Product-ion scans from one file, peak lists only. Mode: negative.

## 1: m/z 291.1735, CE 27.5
59.014 = 100
82.096 = 50
112.059 = 43
164.840 = 39
289.053 = 49

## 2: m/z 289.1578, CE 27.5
59.014 = 100
245.154 = 54

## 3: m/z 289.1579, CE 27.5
57.034 = 2
59.014 = 100
92.107 = 3
97.029 = 3
111.082 = 3

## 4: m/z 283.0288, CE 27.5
59.014 = 100
157.036 = 5
159.015 = 5
201.026 = 73

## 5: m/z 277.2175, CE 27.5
55.504 = 2
131.444 = 2
134.397 = 2
137.632 = 2
189.949 = 2
250.692 = 2
277.217 = 100

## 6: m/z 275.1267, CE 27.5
59.014 = 9
193.124 = 100
194.128 = 1
275.127 = 18

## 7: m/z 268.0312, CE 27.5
59.014 = 2
61.988 = 100

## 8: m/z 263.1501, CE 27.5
59.014 = 100

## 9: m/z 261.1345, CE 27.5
59.014 = 100

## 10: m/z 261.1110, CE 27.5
59.014 = 8
179.108 = 100
261.111 = 19

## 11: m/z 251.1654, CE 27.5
101.061 = 1
163.113 = 1
251.166 = 100

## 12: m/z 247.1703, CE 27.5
205.160 = 1
231.139 = 1
247.171 = 100

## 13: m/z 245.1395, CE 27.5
59.014 = 100

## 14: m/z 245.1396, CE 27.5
59.014 = 100

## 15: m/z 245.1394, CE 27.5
59.014 = 100

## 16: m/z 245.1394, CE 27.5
59.014 = 100

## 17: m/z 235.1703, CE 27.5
59.014 = 2
92.108 = 1
235.171 = 100

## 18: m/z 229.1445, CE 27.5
59.014 = 100
101.061 = 2

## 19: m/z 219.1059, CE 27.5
59.014 = 100

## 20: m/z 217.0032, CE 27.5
59.014 = 100
132.982 = 4
174.993 = 27
217.003 = 22

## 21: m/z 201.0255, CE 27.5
59.014 = 100
157.036 = 5
159.015 = 4
201.025 = 13

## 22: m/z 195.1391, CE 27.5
71.014 = 2
160.843 = 2
195.139 = 100

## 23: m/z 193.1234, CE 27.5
193.124 = 100

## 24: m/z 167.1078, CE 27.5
62.905 = 1
153.074 = 1
167.108 = 100

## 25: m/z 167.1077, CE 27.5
56.053 = 1
167.108 = 100

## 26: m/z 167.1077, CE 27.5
112.023 = 1
167.108 = 100

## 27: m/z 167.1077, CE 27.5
77.963 = 1
92.101 = 1
167.108 = 100

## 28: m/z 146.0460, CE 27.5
74.025 = 1
102.056 = 100
128.035 = 40
146.046 = 24

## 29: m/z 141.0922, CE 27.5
59.014 = 100
92.102 = 16
141.092 = 16

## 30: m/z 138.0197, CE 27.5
94.038 = 1
95.014 = 1
108.022 = 52
138.020 = 100

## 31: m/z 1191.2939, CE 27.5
117.034 = 5
151.004 = 1
173.024 = 3
175.003 = 5
251.128 = 1
255.029 = 1
269.045 = 1
271.024 = 3
272.028 = 2
273.029 = 1
281.045 = 2
283.061 = 6
293.045 = 100
294.049 = 2
300.027 = 4
301.032 = 4
302.035 = 2
303.037 = 1
311.056 = 10
323.056 = 1
335.056 = 1
341.066 = 1
413.088 = 18
457.115 = 1
577.156 = 57
578.160 = 1
609.146 = 1
610.151 = 2
611.152 = 2
611.256 = 2
612.156 = 2
612.259 = 1

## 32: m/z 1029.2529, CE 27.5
133.030 = 11
151.004 = 8
153.195 = 2
154.046 = 1
163.040 = 2
173.174 = 2
175.004 = 4
175.041 = 2
209.865 = 2
284.033 = 7
285.041 = 13
297.041 = 20
298.049 = 14
299.057 = 24
309.041 = 78
327.013 = 4
327.052 = 90
339.051 = 3
357.063 = 34
429.083 = 11
435.096 = 2
473.112 = 12
548.268 = 2
593.152 = 100
612.485 = 2
746.535 = 2
791.504 = 2

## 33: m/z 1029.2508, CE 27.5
109.029 = 1
133.029 = 13
151.003 = 3
163.003 = 2
163.040 = 2
173.024 = 1
175.003 = 3
175.040 = 2
191.035 = 1
193.014 = 2
265.050 = 2
267.029 = 2
284.033 = 7
285.040 = 10
297.040 = 18
298.048 = 15
299.056 = 17
309.041 = 71
310.043 = 2
311.056 = 4
327.051 = 88
339.051 = 5
357.062 = 33
369.062 = 1
429.083 = 11
435.092 = 2
473.110 = 9
593.152 = 100
594.156 = 1

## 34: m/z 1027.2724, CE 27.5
71.014 = 1
83.014 = 2
85.030 = 1
89.024 = 1
107.014 = 5
117.034 = 7
125.024 = 3
135.045 = 2
151.004 = 13
152.012 = 11
169.014 = 3
173.024 = 4
175.004 = 6
178.999 = 11
225.056 = 1
259.062 = 2
269.046 = 30
281.046 = 2
283.061 = 6
293.046 = 100
294.049 = 3
311.057 = 10
314.042 = 1
323.058 = 2
335.057 = 1
341.067 = 1
413.088 = 20
449.110 = 31
457.114 = 1
577.157 = 48
578.158 = 2

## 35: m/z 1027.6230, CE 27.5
71.014 = 2
89.024 = 3
101.025 = 4
113.024 = 2
161.046 = 1
235.082 = 1
253.093 = 11
277.218 = 100
278.221 = 1

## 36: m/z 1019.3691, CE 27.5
71.014 = 2
89.025 = 9
131.035 = 2
149.045 = 3
283.070 = 2
283.098 = 7
288.027 = 2
311.094 = 27
325.108 = 2
326.116 = 22
341.140 = 32
527.170 = 100
657.761 = 2

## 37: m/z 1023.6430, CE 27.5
83.050 = 2
92.108 = 1
101.025 = 3
209.119 = 55
227.129 = 6
235.083 = 5
253.093 = 5
277.218 = 88
299.202 = 100
513.312 = 1

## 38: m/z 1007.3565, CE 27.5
71.014 = 2
85.029 = 3
87.009 = 5
93.035 = 23
111.045 = 3
115.004 = 2
119.050 = 2
135.045 = 5
137.024 = 2
143.050 = 2
145.030 = 2
155.035 = 1
161.061 = 2
163.040 = 2
173.046 = 11
179.072 = 1
180.079 = 14
191.056 = 27
192.079 = 2
194.059 = 3
195.066 = 2
210.069 = 12
211.077 = 100
212.067 = 2
237.092 = 3
265.087 = 6
309.077 = 2
313.109 = 2
316.132 = 2
327.088 = 3
328.132 = 3
331.156 = 9
343.155 = 5
361.166 = 27
833.302 = 3
1007.356 = 18

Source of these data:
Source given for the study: Illicium henryi
MS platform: Q Exactive
Dataset: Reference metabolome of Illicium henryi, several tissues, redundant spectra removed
